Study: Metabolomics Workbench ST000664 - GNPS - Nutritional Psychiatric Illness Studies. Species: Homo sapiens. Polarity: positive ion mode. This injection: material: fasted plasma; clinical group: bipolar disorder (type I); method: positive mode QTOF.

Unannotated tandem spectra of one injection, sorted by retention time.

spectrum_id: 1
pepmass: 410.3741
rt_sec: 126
ProductMz | RA
--- | ---
59.0629 | 51
149.0238 | 14
167.0330 | 1
261.1477 | 1
352.3230 | 2
393.2274 | 4
410.3752 | 100

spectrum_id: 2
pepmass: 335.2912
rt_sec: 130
ProductMz | RA
--- | ---
57.0740 | 32
79.0565 | 31
95.0886 | 10
98.9808 | 7
116.9654 | 30
184.1013 | 29
214.9647 | 10
215.1530 | 10
233.0067 | 54
256.9628 | 45
265.1362 | 11
279.1144 | 94
317.2866 | 100

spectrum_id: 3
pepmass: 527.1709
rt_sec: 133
ProductMz | RA
--- | ---
59.0603 | 1
133.0854 | 1
177.1161 | 1
184.0695 | 7
185.0772 | 4
186.0771 | 2
327.2043 | 4
406.9215 | 3
471.1051 | 6
471.1395 | 1
510.4022 | 2
527.1710 | 100

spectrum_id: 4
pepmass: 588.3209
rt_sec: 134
ProductMz | RA
--- | ---
55.0574 | 1
83.0860 | 1
100.1131 | 16
244.9972 | 2
377.0966 | 5
433.1526 | 39
489.2177 | 2
532.2839 | 1
588.3215 | 100

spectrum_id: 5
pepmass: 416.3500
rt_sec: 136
ProductMz | RA
--- | ---
59.0628 | 14
199.0732 | 3
255.1922 | 4
279.2145 | 3
295.1935 | 44
296.1980 | 100
297.2737 | 6
299.1599 | 3
303.0806 | 3
313.2032 | 6
314.2092 | 16
353.3416 | 3
355.2169 | 5
356.2050 | 6
356.2243 | 21
381.3064 | 4
399.2522 | 23
399.3298 | 7
416.3460 | 15

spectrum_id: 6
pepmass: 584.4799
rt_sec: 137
ProductMz | RA
--- | ---
89.0616 | 11
133.0857 | 22
177.1109 | 12
184.0715 | 36
185.0765 | 10
186.0767 | 8
195.0349 | 22
196.0456 | 11
219.1688 | 7
251.1974 | 7
269.2157 | 13
277.2242 | 12
279.2306 | 6
287.2197 | 15
295.2259 | 8
297.1246 | 5
298.1240 | 8
327.2183 | 6
371.2007 | 6
371.2297 | 100
372.0565 | 12
390.2635 | 11
463.1683 | 7
464.1740 | 10
513.4304 | 12
523.2274 | 9
524.2202 | 13
524.8606 | 6
525.3768 | 18
526.3762 | 87
531.4455 | 25
531.4755 | 8
549.4392 | 19
549.4585 | 51
566.0854 | 7
567.4574 | 61

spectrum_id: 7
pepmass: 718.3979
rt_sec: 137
ProductMz | RA
--- | ---
184.0726 | 27
524.3706 | 100
598.2991 | 4
598.3123 | 3

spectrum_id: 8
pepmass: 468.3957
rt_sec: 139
ProductMz | RA
--- | ---
69.0703 | 2
89.0600 | 6
133.0857 | 9
133.1007 | 3
170.1251 | 2
177.1103 | 6
177.1254 | 3
283.1795 | 31
307.1999 | 9
405.3723 | 17
405.3955 | 5
415.3505 | 100
433.3648 | 50
451.3669 | 37

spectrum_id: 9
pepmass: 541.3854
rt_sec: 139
ProductMz | RA
--- | ---
133.0871 | 5
195.0313 | 2
261.1435 | 1
301.2232 | 2
323.1248 | 1
327.1943 | 3
327.2107 | 8
328.2084 | 3
347.2793 | 2
373.9633 | 4
377.1880 | 3
377.1982 | 7
377.2098 | 13
377.2392 | 7
377.2620 | 6
395.1967 | 8
395.2386 | 12
421.1662 | 4
421.2185 | 9
459.2115 | 6
481.1799 | 5
481.2357 | 5
481.2604 | 2
488.4422 | 9
505.3482 | 3
505.4291 | 4
506.4246 | 22
506.4444 | 6
524.4206 | 8
524.4431 | 4
539.6591 | 3
541.3860 | 100

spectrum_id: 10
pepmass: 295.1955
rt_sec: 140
ProductMz | RA
--- | ---
56.9661 | 1
71.9539 | 1
114.9494 | 1
116.9683 | 11
117.9722 | 2
134.9805 | 3
152.9881 | 1
161.0942 | 1
181.0471 | 1
195.0368 | 19
196.0402 | 7
196.0639 | 1
203.0993 | 1
204.1016 | 1
217.1219 | 1
225.1164 | 1
237.0818 | 11
237.1060 | 1
278.2049 | 2
295.1951 | 100

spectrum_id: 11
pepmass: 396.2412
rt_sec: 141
ProductMz | RA
--- | ---
101.0593 | 4
113.1331 | 3
149.0233 | 45
171.1241 | 2
201.0393 | 3
249.0757 | 7
261.1454 | 5
287.2360 | 3
295.1950 | 100
313.2046 | 20
336.2283 | 5
355.2151 | 16
361.2082 | 5
373.2440 | 3
379.2121 | 20
379.3134 | 3
396.2408 | 4

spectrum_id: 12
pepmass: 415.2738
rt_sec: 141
ProductMz | RA
--- | ---
295.1942 | 100
296.1971 | 3
313.2064 | 13
355.2165 | 15
373.2299 | 3

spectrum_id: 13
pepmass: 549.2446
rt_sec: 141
ProductMz | RA
--- | ---
232.9809 | 25
250.9936 | 6
268.9981 | 3
293.0045 | 7
487.6643 | 3
489.2216 | 100
489.2734 | 3
489.3189 | 3
490.2329 | 2
490.2882 | 2
507.2372 | 10
531.4351 | 4

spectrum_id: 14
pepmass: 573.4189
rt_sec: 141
ProductMz | RA
--- | ---
116.9684 | 4
195.0334 | 20
256.9654 | 6
274.9728 | 3
289.1469 | 3
317.1761 | 3
317.1995 | 3
411.1911 | 3
451.7355 | 2
453.1838 | 100
471.1939 | 19
511.2058 | 5
513.1094 | 4
513.1876 | 6
513.2299 | 7
513.3270 | 5
541.3882 | 5
555.4444 | 3
573.4104 | 33

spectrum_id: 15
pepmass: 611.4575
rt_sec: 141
ProductMz | RA
--- | ---
59.0749 | 3
195.0379 | 8
277.2155 | 3
279.2277 | 5
280.2377 | 5
295.1937 | 100
313.2066 | 14
355.2188 | 12
355.2471 | 7
391.3550 | 3
404.3664 | 13
416.0452 | 3
416.3504 | 3
417.1518 | 5
417.2076 | 3
417.3392 | 9
490.2268 | 4
491.2179 | 18
491.2371 | 7
509.2351 | 10
524.3704 | 7
540.4395 | 7
549.6851 | 4
551.1685 | 4
551.3093 | 6
551.4337 | 99
551.4810 | 4
558.4534 | 15
569.4426 | 9
576.4414 | 5
576.4705 | 31
593.4771 | 5
594.4703 | 11
594.4885 | 25
599.9395 | 3
611.4515 | 11

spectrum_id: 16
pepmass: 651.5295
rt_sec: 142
ProductMz | RA
--- | ---
59.0624 | 7
184.0729 | 100
185.0760 | 22
195.0372 | 3
395.0674 | 4
395.0848 | 4
457.3127 | 4
457.3574 | 4
489.2133 | 4
489.2331 | 3
547.2756 | 3
593.4789 | 4
607.3912 | 4
634.4720 | 3
649.3657 | 4
651.5223 | 64

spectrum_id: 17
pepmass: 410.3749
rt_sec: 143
ProductMz | RA
--- | ---
57.0746 | 2
59.0620 | 52
71.0887 | 1
113.1333 | 4
115.0787 | 6
133.0867 | 1
149.0233 | 53
167.0310 | 4
195.0376 | 2
217.0189 | 2
232.9827 | 2
239.1615 | 3
261.1538 | 4
273.1480 | 2
279.1586 | 4
279.1660 | 3
282.1677 | 2
324.2190 | 2
369.2266 | 1
393.1956 | 2
393.2287 | 21
393.2506 | 2
393.2809 | 1
393.3089 | 1
393.3369 | 1
410.3718 | 100

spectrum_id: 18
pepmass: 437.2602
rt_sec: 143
ProductMz | RA
--- | ---
59.0642 | 24
153.0682 | 4
195.0320 | 4
256.9686 | 44
256.9999 | 5
274.9762 | 5
295.1880 | 29
314.9847 | 5
316.9880 | 13
317.0189 | 7
377.0590 | 10
377.1937 | 100
395.2000 | 7

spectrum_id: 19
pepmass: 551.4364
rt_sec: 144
ProductMz | RA
--- | ---
59.0634 | 35
125.0082 | 11
184.0717 | 100
185.0755 | 11
217.0200 | 14
239.0252 | 10
295.1945 | 53
357.2059 | 11
413.3148 | 32
478.1691 | 14
506.3812 | 21
551.4401 | 55

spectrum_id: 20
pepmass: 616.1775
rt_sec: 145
ProductMz | RA
--- | ---
104.1036 | 1
177.1140 | 1
195.0341 | 1
441.3362 | 1
498.1532 | 2
498.1700 | 1
543.1759 | 3
547.3679 | 1
554.8271 | 3
557.1304 | 3
557.1666 | 9
557.1903 | 2
580.5042 | 2
581.4856 | 1
599.4313 | 1
616.1749 | 100

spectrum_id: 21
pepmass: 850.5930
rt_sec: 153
ProductMz | RA
--- | ---
465.2385 | 12
487.2809 | 11
524.3592 | 3
546.3489 | 41
551.5130 | 1
568.3317 | 5
568.4012 | 2
577.5232 | 3
597.3477 | 1
656.4220 | 4
656.4551 | 2
667.4492 | 1
790.4399 | 2
790.4816 | 1
790.5380 | 2
791.4373 | 2
850.5835 | 100

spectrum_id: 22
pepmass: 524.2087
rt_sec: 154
ProductMz | RA
--- | ---
86.0980 | 4
104.1080 | 22
124.9995 | 5
184.0738 | 100
258.1112 | 3
341.3072 | 7
447.2855 | 3
506.3599 | 46
522.6875 | 3

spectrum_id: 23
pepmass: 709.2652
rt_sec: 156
ProductMz | RA
--- | ---
232.9843 | 5
250.9931 | 2
324.9102 | 12
427.0119 | 100
445.0239 | 15
515.2447 | 5
649.3306 | 3
650.3934 | 2
651.4315 | 3
709.2664 | 84

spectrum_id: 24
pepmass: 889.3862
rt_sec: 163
ProductMz | RA
--- | ---
59.0626 | 6
195.0366 | 25
253.0893 | 100
695.3580 | 25
889.3892 | 24

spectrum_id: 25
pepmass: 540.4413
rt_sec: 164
ProductMz | RA
--- | ---
89.0630 | 6
121.1007 | 3
125.1308 | 1
133.0885 | 12
149.0341 | 2
149.1487 | 1
163.1165 | 2
177.1116 | 4
177.1292 | 3
184.0766 | 2
185.1495 | 2
195.0355 | 4
237.1801 | 3
258.1091 | 2
279.2238 | 6
327.2039 | 49
327.2827 | 4
343.3198 | 4
371.3375 | 5
405.3378 | 2
459.4156 | 20
469.4066 | 19
487.3918 | 7
487.4204 | 18
505.3919 | 1
505.4301 | 60
505.4710 | 4
522.3877 | 5
523.4391 | 42
540.4493 | 100

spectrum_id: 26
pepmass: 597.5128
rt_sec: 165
ProductMz | RA
--- | ---
59.0664 | 5
161.1335 | 3
195.0335 | 7
256.0070 | 10
281.2490 | 17
301.2433 | 9
317.2666 | 20
401.3568 | 8
405.3662 | 5
419.3684 | 30
479.2198 | 5
537.3689 | 9
544.3633 | 9
544.4641 | 31
544.4908 | 10
561.4800 | 35
561.5035 | 9
562.4903 | 100
579.4379 | 6
579.4942 | 78
579.5200 | 3
579.5274 | 6
597.5085 | 40

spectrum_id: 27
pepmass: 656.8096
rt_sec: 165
ProductMz | RA
--- | ---
337.0233 | 3
338.0292 | 2
393.0877 | 3
394.0899 | 3
525.1786 | 6
526.1860 | 5
527.1853 | 9
581.2407 | 23
582.2465 | 11
583.2486 | 43
584.2519 | 8
637.3013 | 59
638.3065 | 6
639.3120 | 100
640.3141 | 27
648.2999 | 2
654.3353 | 9
656.8120 | 13

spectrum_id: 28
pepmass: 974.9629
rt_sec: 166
ProductMz | RA
--- | ---
525.1719 | 2
581.2333 | 14
582.2451 | 4
637.3083 | 100
638.3025 | 9
639.2904 | 8
640.3198 | 7
654.3268 | 14
654.3731 | 3
655.3345 | 3
659.2900 | 74
660.2917 | 5
966.4481 | 4
974.9615 | 46

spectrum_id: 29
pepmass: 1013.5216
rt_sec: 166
ProductMz | RA
--- | ---
217.0371 | 3
376.2994 | 3
376.3199 | 27
377.2927 | 9
377.3326 | 20
393.1194 | 5
581.2465 | 22
581.2712 | 13
637.3118 | 100
654.3063 | 3
654.3342 | 16
659.2769 | 20
695.3499 | 14
736.4106 | 81
736.4612 | 8
893.2565 | 30
951.9842 | 5
953.2844 | 4
974.9198 | 33

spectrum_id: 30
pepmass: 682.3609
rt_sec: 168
ProductMz | RA
--- | ---
217.0174 | 1
371.0710 | 1
393.0802 | 1
411.0549 | 1
411.0792 | 1
428.0126 | 1
525.1897 | 1
581.2454 | 12
585.1713 | 1
604.0298 | 1
622.0472 | 2
622.3033 | 1
622.3496 | 2
622.3860 | 2
637.3040 | 17
637.3537 | 1
665.4385 | 3
665.4663 | 2
665.4792 | 1
680.1871 | 1
682.3621 | 100

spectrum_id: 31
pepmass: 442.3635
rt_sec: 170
ProductMz | RA
--- | ---
59.0621 | 24
88.0780 | 5
100.1134 | 5
154.9327 | 2
195.0372 | 2
249.1592 | 2
281.2564 | 5
311.3066 | 2
321.2134 | 6
322.2188 | 8
323.2204 | 3
327.2903 | 11
327.3066 | 4
337.9970 | 2
339.0003 | 3
355.3490 | 3
361.3529 | 4
379.3474 | 2
379.3712 | 4
382.3122 | 2
383.3148 | 3
384.2997 | 3
384.3165 | 3
389.3371 | 4
407.2617 | 14
407.3492 | 12
407.3683 | 4
407.3912 | 4
425.1992 | 6
425.2464 | 4
425.2805 | 3
425.3145 | 10
425.3548 | 2
425.3785 | 3
425.3918 | 4
442.3687 | 100

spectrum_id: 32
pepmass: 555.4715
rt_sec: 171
ProductMz | RA
--- | ---
59.0627 | 21
73.0476 | 1
195.0356 | 2
207.0316 | 3
208.0329 | 2
223.0631 | 4
224.0666 | 5
225.0423 | 2
226.0455 | 2
267.0028 | 3
268.0016 | 5
281.0461 | 4
281.0594 | 1
282.0507 | 5
298.0850 | 2
315.2192 | 1
327.9800 | 1
342.0187 | 1
355.0632 | 6
355.0969 | 2
356.0733 | 17
371.1010 | 11
371.1292 | 2
372.1035 | 21
390.9900 | 1
391.2085 | 1
391.2456 | 3
435.0179 | 2
451.2298 | 3
495.2292 | 1
497.2799 | 2
497.3570 | 1
520.1321 | 1
538.1581 | 4
538.4577 | 2
555.4739 | 100

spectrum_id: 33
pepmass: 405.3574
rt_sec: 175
ProductMz | RA
--- | ---
59.0621 | 35
97.0785 | 3
108.0913 | 3
116.9682 | 8
132.1055 | 7
151.0915 | 2
174.1219 | 14
193.1725 | 2
194.9242 | 2
194.9360 | 2
195.0269 | 7
195.0375 | 41
210.9704 | 5
211.0278 | 5
238.9133 | 32
240.9498 | 10
241.0240 | 17
319.2789 | 16
319.2945 | 3
328.2510 | 6
344.9837 | 10
345.2878 | 3
370.2802 | 6
370.3074 | 22
387.2080 | 9
387.3372 | 15
388.2190 | 12
388.2780 | 9
405.3621 | 100

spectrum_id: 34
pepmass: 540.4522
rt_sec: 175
ProductMz | RA
--- | ---
59.0672 | 2
86.0945 | 2
89.0603 | 6
104.1099 | 4
133.0850 | 9
177.1096 | 3
177.1219 | 3
184.0728 | 9
185.0834 | 2
186.0760 | 3
195.0397 | 6
223.1761 | 3
227.2032 | 2
237.1824 | 2
279.2445 | 2
293.2393 | 3
327.2072 | 43
369.3154 | 1
377.3488 | 2
389.3327 | 2
405.3363 | 4
443.2210 | 3
451.4114 | 2
459.4194 | 3
459.4362 | 3
469.4048 | 17
487.4099 | 18
487.4334 | 8
504.2706 | 3
505.3250 | 2
505.4264 | 60
522.3811 | 4
523.3687 | 3
523.4330 | 51
523.4897 | 2
540.4518 | 100

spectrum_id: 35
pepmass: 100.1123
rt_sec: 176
ProductMz | RA
--- | ---
53.0414 | 2
55.0575 | 100
83.0879 | 80
100.1146 | 67

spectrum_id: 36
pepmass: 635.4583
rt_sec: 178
ProductMz | RA
--- | ---
59.0620 | 2
184.0677 | 1
337.1726 | 1
337.2018 | 2
337.2232 | 1
355.2151 | 19
373.2121 | 1
373.2296 | 1
373.2440 | 1
383.2997 | 1
441.3418 | 2
471.3572 | 1
494.3825 | 1
513.3101 | 1
529.1105 | 1
533.4012 | 1
575.2853 | 1
575.3456 | 7
599.4667 | 1
617.4260 | 2
618.4557 | 2
635.4561 | 100

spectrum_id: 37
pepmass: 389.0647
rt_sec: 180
ProductMz | RA
--- | ---
116.9686 | 27
134.9776 | 3
195.0365 | 100
371.0536 | 19
389.0651 | 7

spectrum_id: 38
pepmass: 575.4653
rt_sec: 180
ProductMz | RA
--- | ---
59.0634 | 6
195.0443 | 7
215.1418 | 3
271.2054 | 5
279.1048 | 6
335.1711 | 6
335.1809 | 8
377.1038 | 29
389.3403 | 3
409.9080 | 8
433.1563 | 100
433.3252 | 2
515.2363 | 7
515.2635 | 5
515.3383 | 3
539.4528 | 10
557.4556 | 27
575.4621 | 86

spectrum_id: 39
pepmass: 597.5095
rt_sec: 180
ProductMz | RA
--- | ---
59.0625 | 8
81.0684 | 2
171.0970 | 3
195.0392 | 6
245.2339 | 3
263.2282 | 3
263.2428 | 10
281.2493 | 38
294.2527 | 3
299.2586 | 12
317.2697 | 24
319.2338 | 2
455.1283 | 17
464.3660 | 2
477.3999 | 2
526.4822 | 3
535.2652 | 3
537.2178 | 3
544.4816 | 21
561.4756 | 3
562.4904 | 100
562.5447 | 6
571.5184 | 3
579.4941 | 16
580.5021 | 14
597.5175 | 10

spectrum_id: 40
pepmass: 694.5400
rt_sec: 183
ProductMz | RA
--- | ---
184.0724 | 2
579.5323 | 100
634.4316 | 3
658.4337 | 3
694.5298 | 16
